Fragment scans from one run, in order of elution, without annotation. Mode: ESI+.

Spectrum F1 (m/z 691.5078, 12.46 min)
183.0689 5
189.1098 4
195.0129 3
208.1007 3
214.1058 3
223.0565 4
257.1009 3
257.2325 4
298.1358 4
319.2285 3
355.1263 4
391.2257 4
411.1858 3
439.3040 4
467.2792 4
477.2668 4
503.2987 5
574.5006 3
577.3769 10
578.3779 5
579.3889 18
580.3802 8
675.5868 2
689.4906 60
689.5621 5
691.5117 100

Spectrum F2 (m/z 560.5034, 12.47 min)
123.0426 6
137.0957 8
219.1020 6
260.1259 10
297.1691 9
310.1658 7
415.2027 6
492.4566 5
560.5004 100

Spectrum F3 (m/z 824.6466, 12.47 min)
137.1314 4
146.9792 3
184.0728 100
185.0727 3
186.0813 3
189.1515 4
222.1401 3
391.2007 4
403.3597 2
408.2109 3
462.2570 3
491.4066 3
525.4293 4
619.6188 3
628.5379 3
639.5371 3
642.5901 3
649.5014 3
650.5844 3
691.5578 4
709.5165 4
761.5555 3
763.5583 5
764.5692 3
765.5814 4
765.7023 4
767.5153 5
768.5814 7
769.5938 4
776.6211 3
780.5357 3
821.5092 4
821.6279 5
822.5330 7
822.6373 17
824.6367 14

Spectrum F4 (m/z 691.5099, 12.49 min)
113.0756 2
115.0739 2
169.0529 1
171.0554 2
196.0713 2
239.0512 2
242.0752 3
297.1358 3
333.1804 2
335.1400 2
378.2677 2
393.2119 1
393.3127 2
427.2787 2
449.2195 1
455.4549 1
467.2712 4
560.5034 2
577.3692 5
578.3643 1
579.3870 10
580.3945 4
581.5423 2
583.4240 3
689.4991 33
689.6586 2
691.5084 100

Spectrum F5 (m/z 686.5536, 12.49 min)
123.0865 5
135.0420 5
141.0541 5
151.0439 4
151.0750 13
169.0509 16
177.0512 4
179.0679 11
184.0757 5
187.1431 4
195.0613 12
196.0717 4
197.0772 21
213.0722 4
221.0449 11
222.0457 5
223.0587 9
224.0587 4
239.0527 18
239.8832 3
241.0700 100
242.0767 8
259.0766 5
266.2821 4
295.1162 7
297.1327 16
299.1198 4
313.1289 5
315.1434 14
317.2089 4
318.2113 4
335.1057 4
441.2432 4
560.4984 5
577.3735 4
578.3713 4

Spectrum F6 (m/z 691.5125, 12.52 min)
124.0857 2
152.0801 1
153.0511 1
156.0754 1
169.0415 1
183.1028 1
184.0755 1
218.1216 1
221.1117 1
241.0742 2
242.0797 1
270.1817 1
277.1427 1
283.2656 1
293.1869 1
311.3038 1
319.2092 1
327.1458 2
345.2692 1
355.1347 1
403.2612 2
455.3018 1
465.2452 2
467.2610 3
468.2500 1
523.2969 1
560.5086 1
577.3729 3
579.3843 10
579.4573 1
580.3206 2
580.3809 2
580.9139 1
657.3496 1
689.4976 13
691.5116 100

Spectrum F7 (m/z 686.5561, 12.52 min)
123.0797 7
151.0776 8
151.0999 4
167.0699 9
169.0504 40
169.0884 15
177.0573 3
179.0765 4
193.0489 3
195.0648 26
197.0788 20
198.0943 4
211.0567 4
221.0443 17
221.1576 4
223.0610 16
224.0687 4
239.0558 25
240.0572 4
241.0708 100
242.0725 16
251.1255 4
257.0616 6
259.0817 8
295.1203 4
297.1322 18
313.1240 3
315.1493 7
351.1754 4
371.2026 4
463.2709 4
560.5064 6
577.3813 10
579.3835 5
683.5255 6
684.5820 4

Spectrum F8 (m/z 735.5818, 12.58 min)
184.0733 100
185.0759 10
206.1145 4
257.2202 6
265.2463 5
279.1291 5
280.1418 4
283.2576 4
328.7117 5
339.2829 9
340.2877 4
363.2613 5
378.2798 5
391.2565 33
392.2768 5
393.2639 4
409.2725 28
411.2680 3
430.2940 4
439.2072 3
439.3655 4
521.3977 16
521.4702 6
522.3943 3
523.4016 5
539.4002 11
560.4980 4
577.4581 4
591.5232 3
595.7181 4
622.4418 3
639.4902 3
651.5505 4
732.5554 3
733.5508 6
735.5911 15

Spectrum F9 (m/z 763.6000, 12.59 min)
84.0782 2
104.1116 3
112.1279 2
125.0031 4
146.9819 5
153.1588 3
164.0127 4
184.0724 100
184.1142 3
185.0736 19
186.0782 2
255.1214 2
459.3577 3
482.2586 2
625.5128 3
709.5045 8
723.4845 2
759.5754 5
760.5958 3
761.5909 2
763.6020 3

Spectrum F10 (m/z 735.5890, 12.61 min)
120.9623 5
123.0781 5
135.1237 4
184.0726 100
185.0772 15
197.1111 3
208.0686 6
279.1355 4
297.1482 8
333.3756 5
391.2603 42
392.2592 11
393.2723 5
409.2668 23
410.2747 12
427.2763 6
493.3984 4
513.3392 6
521.3950 28
522.4051 24
523.4120 4
578.4619 4
591.5743 7
606.4509 5
623.4536 4
624.4681 5
651.5207 5
667.5187 4
668.5284 4
669.7862 4
670.6110 4
694.4737 3
732.5814 4
733.6213 4
735.5854 14

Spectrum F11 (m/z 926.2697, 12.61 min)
167.0543 8
221.0897 7
223.0639 6
258.2515 6
281.0538 6
299.0550 18
300.0608 7
341.2542 6
355.0685 57
355.1335 7
356.0690 21
359.0219 20
360.0333 12
361.0377 7
371.1003 100
372.1007 17
373.0948 15
374.0791 10
417.0374 9
429.0864 49
430.0927 7
431.0897 22
432.0927 7
445.1134 14
446.1207 8
447.1191 8
447.1468 9
448.1202 7
471.4468 9
565.2424 7
788.5409 6
824.6611 6
922.0092 29
922.0772 7
923.0038 19
923.1336 6

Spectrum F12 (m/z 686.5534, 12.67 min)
124.0909 6
141.0537 7
147.0577 7
149.0617 7
169.0480 20
177.0545 8
179.0357 8
180.0831 8
193.0493 9
195.0645 19
196.0988 6
197.0788 26
221.0430 36
223.0568 16
224.0987 6
239.0533 100
241.0711 60
242.0779 12
243.0714 7
257.0599 6
259.0915 8
283.1199 6
289.0785 5
295.1150 32
295.1713 7
315.1421 11
316.1561 7
371.1982 6
425.2488 6
465.2516 9
465.8049 6
559.3859 7
577.3678 51
578.3745 9
633.4293 8
683.5648 6

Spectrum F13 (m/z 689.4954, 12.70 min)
95.0836 3
99.0461 2
101.0742 3
151.0736 4
157.0757 3
162.0903 3
169.0529 3
177.1131 2
179.0679 3
195.0633 3
205.0914 3
223.0586 3
237.1146 3
237.1378 3
241.0706 20
242.0710 4
315.1536 3
327.2828 2
342.3112 2
353.1163 4
405.2677 2
411.2222 3
427.2764 3
448.2467 2
465.2550 5
467.2564 5
504.3177 3
577.3726 26
577.5242 2
578.3760 4
579.4092 5
629.5336 2
629.5825 2
671.3603 2
685.6459 2
689.4930 100

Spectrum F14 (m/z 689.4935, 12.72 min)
96.0878 4
149.1331 4
161.1312 2
163.0727 3
169.0854 2
195.0620 3
197.0746 2
220.1400 2
223.0589 4
239.0563 2
241.0540 3
259.0819 3
264.2672 3
269.2493 3
282.2885 3
297.1307 2
333.2006 3
339.0989 3
351.2167 3
363.1461 2
381.3185 2
411.1032 2
448.3512 3
465.2522 3
503.3839 3
522.2996 2
559.3590 2
577.3704 22
578.3893 9
578.4392 2
579.3803 6
633.4302 3
657.6431 3
686.5414 5
687.5102 2
689.4908 100

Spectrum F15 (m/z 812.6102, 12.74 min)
86.0947 4
146.9803 20
184.0731 100
264.2706 12
265.2723 4
267.2727 2
277.2123 2
313.1097 2
337.2739 2
469.2717 3
478.3162 2
605.5468 11
606.5476 3
607.5551 5
608.5660 3
612.6210 3
613.6165 4
627.5372 12
628.5405 4
629.5536 4
630.5574 3
630.6083 3
631.6223 5
652.6989 2
671.6306 4
683.4875 3
746.4933 2
751.5283 18
752.5234 12
753.5409 7
754.5491 4
755.4954 3
792.6739 2
793.6697 4
810.6002 27
812.6108 25

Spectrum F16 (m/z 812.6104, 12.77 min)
124.9997 3
146.9812 26
147.9854 5
164.0102 2
184.0722 100
185.0802 4
186.0787 3
207.9963 3
252.2684 8
264.2664 27
265.2644 3
282.2783 4
337.2689 3
467.2582 3
469.2746 4
605.5415 4
606.5530 4
607.5590 5
627.5279 12
628.5338 6
629.5437 9
630.6130 5
631.5042 3
631.6169 3
742.5785 4
751.5206 11
752.5112 9
753.5419 9
754.5438 6
755.4917 4
755.5466 2
756.5255 3
792.6653 4
793.6846 3
810.5955 25
812.6164 11

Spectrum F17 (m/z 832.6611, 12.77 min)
97.0656 8
117.0884 8
146.9788 13
162.9615 8
169.1233 7
184.0712 31
185.0773 18
325.1546 6
350.2237 9
361.2716 15
379.2075 8
564.5659 7
627.5162 10
649.5134 8
650.5858 9
653.5468 11
669.6205 7
709.4952 6
744.3903 7
752.5842 6
766.4819 7
768.5793 8
770.4613 7
773.4930 13
774.5068 11
774.5526 10
774.5950 14
775.5151 11
775.5928 12
776.6326 9
777.5806 16
829.6127 7
830.5922 7
830.6535 10
830.7128 10
832.6633 100

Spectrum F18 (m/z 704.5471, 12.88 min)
121.1021 4
184.0733 100
184.1063 6
185.0753 4
190.1216 8
223.0656 3
245.1175 6
276.1568 8
279.2698 5
281.1450 4
284.2952 6
286.1436 23
287.1577 4
304.1565 17
313.2752 5
322.1653 24
323.1595 6
332.1492 4
333.2004 3
335.2179 20
336.2259 4
337.1937 3
339.2871 58
340.3044 4
341.2965 4
350.1541 6
351.1788 3
364.2600 4
365.2653 6
416.2825 7
434.2855 20
435.2967 5
462.2914 14
463.2857 8
561.5197 6
704.5502 15

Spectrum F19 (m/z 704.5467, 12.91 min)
95.0869 5
98.0668 4
117.0898 4
123.0401 4
135.1151 8
146.9814 6
155.0057 4
184.0737 100
185.0783 5
190.1219 10
207.0790 4
207.1338 4
245.1165 4
265.2511 7
266.2862 11
279.2757 11
280.2670 4
286.1438 17
287.1525 5
291.1737 5
304.1524 19
322.1638 23
323.1730 4
335.2162 16
336.2263 4
339.2885 68
350.1569 9
364.2695 4
416.2845 7
434.2885 9
435.2934 18
462.2827 14
463.2859 4
645.4949 4
701.5466 6
704.5510 25

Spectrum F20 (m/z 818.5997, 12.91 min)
83.0483 5
146.9815 11
155.1036 9
184.0734 100
185.0763 17
186.0850 5
198.9770 7
313.0919 8
314.1023 8
337.1628 7
339.2853 5
390.3028 8
391.1826 5
519.3676 6
611.5247 5
650.5144 5
678.8354 8
755.4977 6
758.5212 5
759.5263 6
759.5797 5
761.5409 17
763.5321 6
774.5709 8
814.5306 5
815.5953 6
816.5366 8
818.5972 28

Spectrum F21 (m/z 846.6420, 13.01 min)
81.0326 5
86.0961 8
137.1299 5
146.9819 11
164.0063 6
184.0743 100
185.0767 5
238.1090 5
271.2885 5
342.1795 5
405.2053 6
435.2418 5
481.2862 7
539.3594 5
541.2963 5
589.3804 5
605.5464 5
662.5854 4
665.5862 10
721.4796 5
763.8645 4
780.5436 12
780.7108 5
784.5991 7
787.5687 6
788.5726 5
788.6273 5
789.5714 11
790.5229 5
791.5904 6
842.5138 5
842.6069 5
843.5172 6
843.6724 5
844.6274 15
846.6312 19

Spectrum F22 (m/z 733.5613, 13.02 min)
96.1035 3
104.1070 5
146.9812 6
164.0117 4
169.0921 6
177.1084 4
184.0745 100
185.0769 13
239.1224 3
257.2302 5
275.1367 5
327.3121 4
337.2760 5
339.2952 23
340.2903 6
347.2317 4
365.2195 4
391.2562 3
394.3101 5
413.3568 3
474.2752 5
478.3642 3
506.3359 4
577.3515 6
577.4655 4
589.5617 6
590.5496 4
591.5887 6
601.5226 4
649.0886 4
679.5757 5
715.5651 6
731.3884 5
731.5331 3
731.5807 3
733.5714 16

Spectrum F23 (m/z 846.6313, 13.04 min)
146.9799 11
147.0016 7
184.0722 100
262.9239 4
291.2703 6
299.0514 5
309.3179 6
347.2854 7
355.0811 5
375.2034 4
381.1909 9
445.1282 5
467.3803 5
543.4283 8
549.4182 5
597.4908 7
615.3934 5
631.5060 6
642.4449 5
729.5740 5
774.5725 5
780.5395 8
780.5788 11
781.5612 8
785.5439 7
786.5369 5
787.5706 7
789.5872 16
790.5832 9
791.5969 6
794.5997 4
810.6388 7
822.9550 5
844.5126 5
844.6165 16
846.6318 31

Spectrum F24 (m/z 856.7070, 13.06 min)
143.0078 4
150.1340 3
184.0726 100
184.1463 3
185.0791 11
283.2571 4
307.1282 4
363.2905 4
386.2708 4
387.2889 3
477.3308 4
540.4678 3
651.5059 5
713.5865 4
715.6130 3
716.6220 3
770.5783 4
788.4927 4
788.5463 3
789.5140 5
790.5176 3
791.5337 3
793.4950 3
807.5832 3
812.5699 3
813.5835 5
815.5905 4
853.6759 5
854.6886 15
856.7103 6

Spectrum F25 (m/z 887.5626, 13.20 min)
120.9693 5
184.0705 39
185.0750 6
186.0792 5
201.1281 4
245.2268 3
265.1006 4
271.2019 4
281.0416 4
283.0181 100
284.0245 17
285.0273 4
286.0258 6
341.3059 24
342.3042 7
358.2057 3
361.2737 6
395.3269 4
602.5428 9
603.5280 13
604.5349 4
611.5401 10
625.5089 4
626.5213 8
627.5328 66
628.5338 22
629.5368 12
727.4218 5
819.5206 4
820.4986 4
883.5241 4
883.7513 4
884.5419 6
884.6346 5
885.5578 13
887.5621 7

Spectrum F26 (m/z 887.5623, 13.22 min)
81.0682 7
109.1018 10
123.1143 4
133.1033 4
147.1144 3
149.1287 4
181.1656 5
183.9393 4
184.0745 32
185.0768 4
203.1727 4
226.9673 3
249.2550 5
267.2643 4
269.2375 7
283.0199 100
287.2373 4
301.0393 4
313.2773 4
341.3042 32
342.3051 12
361.2682 5
362.2702 4
363.3038 4
603.5341 10
605.5408 9
606.5558 8
624.5035 4
625.5193 24
627.5305 95
628.5397 48
629.5496 20
630.5458 8
826.6544 5
885.5429 20
887.5557 21

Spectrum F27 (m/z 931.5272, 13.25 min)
137.0623 6
184.0753 56
205.1048 6
234.1394 6
257.1033 6
271.1772 9
283.0179 11
283.0579 6
286.9922 52
304.9919 11
324.9914 6
357.0621 7
366.3105 7
451.1026 8
522.5186 6
525.2767 8
528.3300 6
605.5740 7
648.2552 7
651.5596 8
652.5354 8
653.5508 21
654.5540 8
655.5606 21
656.5726 12
735.5291 7
747.6075 10
784.5684 7
791.5399 8
794.5977 12
810.5938 9
869.6353 7
871.6541 7
882.3631 6
929.7081 9
931.5254 100

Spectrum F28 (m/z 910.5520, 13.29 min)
119.0828 4
184.0741 55
195.1443 3
263.2378 3
283.0188 100
283.0663 6
284.0233 5
285.0237 4
286.9986 10
341.3099 6
606.5494 3
623.3007 5
627.5271 13
628.5486 8
629.5449 10
630.5496 19
631.5687 17
632.5311 3
632.5643 7
633.5600 4
649.5314 18
650.5238 6
652.5496 4
653.5490 3
654.5502 3
723.8671 3
768.5873 11
770.5858 3
773.5212 3
906.5084 3
907.5314 14
907.7469 3
908.5294 10
908.5888 4
908.7443 3
910.5425 31

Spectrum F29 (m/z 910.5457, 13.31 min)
135.0840 6
145.1031 6
184.0725 44
185.0359 5
186.0712 5
192.1779 5
203.0593 4
203.2175 6
227.1662 5
283.0192 100
284.0282 5
287.9853 4
304.9998 6
305.9766 6
341.3156 10
347.2997 5
366.1322 5
454.8159 5
540.5278 5
627.5280 10
629.5501 14
630.5446 14
631.5508 9
639.2296 6
649.5109 15
650.5064 8
651.5440 5
724.6556 6
742.5703 6
768.5910 5
793.4879 4
867.5063 5
907.5410 7
908.3937 5
908.5281 9
910.5411 31

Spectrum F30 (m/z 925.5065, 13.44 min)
120.1350 2
129.1007 3
229.8872 2
257.2208 2
339.9427 2
341.3078 3
343.1928 3
357.2269 2
423.1525 2
497.1647 3
565.1808 2
570.2499 2
573.4832 2
588.3130 3
604.4169 3
606.5527 2
612.8796 3
619.2828 3
621.2737 3
624.3054 2
666.8780 2
719.8773 4
754.0569 3
790.0032 2
797.2387 3
798.4416 3
799.3797 2
807.7584 3
817.0301 2
909.0789 2
912.4324 4
922.0094 100
922.7704 4
923.0164 37
923.4872 3
925.5153 18

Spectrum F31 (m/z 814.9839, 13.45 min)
120.0654 6
136.0763 7
138.0559 7
157.0600 5
184.0730 100
185.0802 9
197.1215 5
204.0843 7
207.9949 7
274.0927 13
292.0983 6
339.2812 5
340.2922 5
341.3089 10
366.1371 11
530.9315 5
595.7859 5
606.5528 7
625.5095 5
627.5349 27
628.5314 10
629.5480 25
630.5566 15
630.5978 9
631.5674 15
632.5649 7
633.5764 11
636.3326 6
654.0723 6
657.2382 6
743.8454 6
792.1693 6
811.4582 7
811.6682 18
812.5358 19
812.6845 11

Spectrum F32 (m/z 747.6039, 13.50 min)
103.0525 9
184.0715 100
185.0802 11
197.1609 8
211.0305 12
308.3014 11
317.7267 10
332.2049 10
340.2964 11
361.2781 10
404.2949 9
471.3339 10
521.3217 8
558.3508 8
577.5273 11
597.3574 10
603.2776 10
603.5378 24
604.5461 24
605.5496 47
606.5505 34
610.0480 8
618.6697 8
633.5452 7
638.6906 7
654.1292 9
660.3694 11
684.9933 9
692.4076 8
698.8997 9
719.5529 9
719.8931 10
730.4013 9
738.7808 8
744.1673 8
747.6042 32

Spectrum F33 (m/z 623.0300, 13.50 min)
102.0573 13
120.0795 12
127.0907 10
128.0950 10
129.1047 12
136.0753 15
152.0830 10
197.1380 11
202.1213 12
238.1624 11
284.9974 11
287.9436 16
305.1705 16
312.9361 11
329.6719 13
356.2202 12
369.8496 10
393.9701 26
400.4636 12
413.9740 19
415.9721 26
441.9991 11
443.2396 10
455.9891 23
460.1223 10
469.2489 10
476.0404 10
477.9814 12
495.2822 11
540.0095 65
541.0029 16
550.9977 12
557.2873 11
558.0176 18
567.2610 11
623.0298 100

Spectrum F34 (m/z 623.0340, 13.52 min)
97.1011 10
120.0777 10
161.9948 11
167.9980 11
222.9155 14
249.1560 11
252.9280 10
268.9426 13
269.9379 10
270.1267 9
278.1593 13
291.0347 10
294.0952 10
342.2346 11
371.2969 11
393.9757 24
405.8219 9
415.9634 22
430.2127 10
447.2238 11
455.9897 17
456.1005 12
457.9717 16
475.9918 29
477.9877 31
478.9840 15
500.7487 12
500.8419 10
517.8716 12
518.1928 13
519.1655 11
533.9662 16
540.0035 88
558.0103 36
569.0770 11
623.0308 100

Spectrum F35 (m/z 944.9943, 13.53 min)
120.0820 16
133.9770 13
136.0717 13
179.1061 17
233.9294 14
264.2636 14
277.1540 12
288.9685 15
343.3073 14
350.9355 14
366.1346 13
372.2547 20
417.2519 22
440.2884 19
452.2578 11
495.1551 11
569.2058 12
574.2872 15
605.5715 13
627.5240 11
663.3712 16
669.1559 20
699.4588 14
700.4638 13
702.5223 13
731.7426 12
816.1768 12
844.4854 16
852.5854 15
875.3849 18
890.1653 12
895.5005 13
900.4822 12
941.5660 18
942.5032 23
944.9907 100

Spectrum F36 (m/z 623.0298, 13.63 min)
106.0469 6
129.0617 6
188.9191 6
203.9546 6
204.9645 6
233.9274 6
271.0112 7
287.9483 7
303.9644 6
310.8727 6
331.9574 11
332.9365 7
338.9323 7
349.9620 7
351.9583 10
354.9288 6
371.9708 7
393.9663 14
395.9724 6
413.9783 12
415.9743 10
435.8178 6
455.9916 10
456.9893 8
464.7512 6
471.2588 6
475.9926 9
477.9911 31
478.9822 7
482.7401 6
527.7175 7
540.0029 57
541.0032 6
558.0140 16
558.7317 6
623.0286 100

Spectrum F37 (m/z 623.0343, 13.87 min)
133.0155 8
184.9642 9
185.9788 7
186.9692 6
229.9243 6
263.7952 6
268.9844 6
274.9272 13
285.9518 6
302.0375 7
311.9533 7
331.9612 8
332.9946 10
373.9658 7
391.9677 11
393.9761 9
407.7517 7
413.9716 20
415.9659 13
420.7943 6
455.9855 8
456.0401 6
457.9692 6
460.7450 6
475.9909 16
477.9912 19
478.9925 6
496.0027 8
496.0605 6
501.4273 6
526.8206 8
540.0018 82
541.0015 20
558.0149 17
558.1993 11
623.0296 100

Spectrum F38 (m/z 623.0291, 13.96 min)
204.9781 9
208.9706 7
288.9925 13
289.9435 9
308.9337 8
311.9560 14
330.9500 8
331.9464 8
334.9332 7
347.9695 8
349.9651 14
351.9536 7
352.9464 12
353.9465 9
372.4361 12
384.7991 12
393.9690 35
411.9933 11
413.9789 11
415.9695 17
416.9533 12
420.8001 9
433.8499 7
443.3593 7
446.8840 7
455.9876 10
456.9882 14
475.9924 19
477.9897 24
478.0462 9
509.9444 8
540.0090 83
540.1095 7
541.0075 19
558.0164 33
623.0341 100

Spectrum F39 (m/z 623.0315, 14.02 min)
79.9873 6
105.9884 9
125.0385 9
227.9264 7
232.9152 7
241.9504 7
245.9370 15
274.9332 10
283.9198 8
289.9433 11
290.0166 6
290.9185 10
329.9595 5
331.9579 10
352.9466 6
353.9658 7
391.9740 10
393.9664 21
394.9644 6
413.9781 18
415.9818 8
444.8542 12
445.3715 7
455.9804 9
456.0602 6
457.0122 6
457.9883 7
475.9901 22
477.9933 31
478.0501 8
478.9889 8
540.0050 98
540.8353 5
542.0282 7
558.0231 14
623.0304 100

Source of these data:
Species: Homo sapiens
Instrument: maXis
Preparation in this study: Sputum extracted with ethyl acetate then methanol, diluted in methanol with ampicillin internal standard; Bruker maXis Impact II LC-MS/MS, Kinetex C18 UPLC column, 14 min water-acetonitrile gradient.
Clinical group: cystic fibrosis
Method: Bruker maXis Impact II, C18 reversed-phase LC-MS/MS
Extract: ethyl acetate and methanol
Material: sputum
Data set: Longitudinal CF Sputum Samples
Accession: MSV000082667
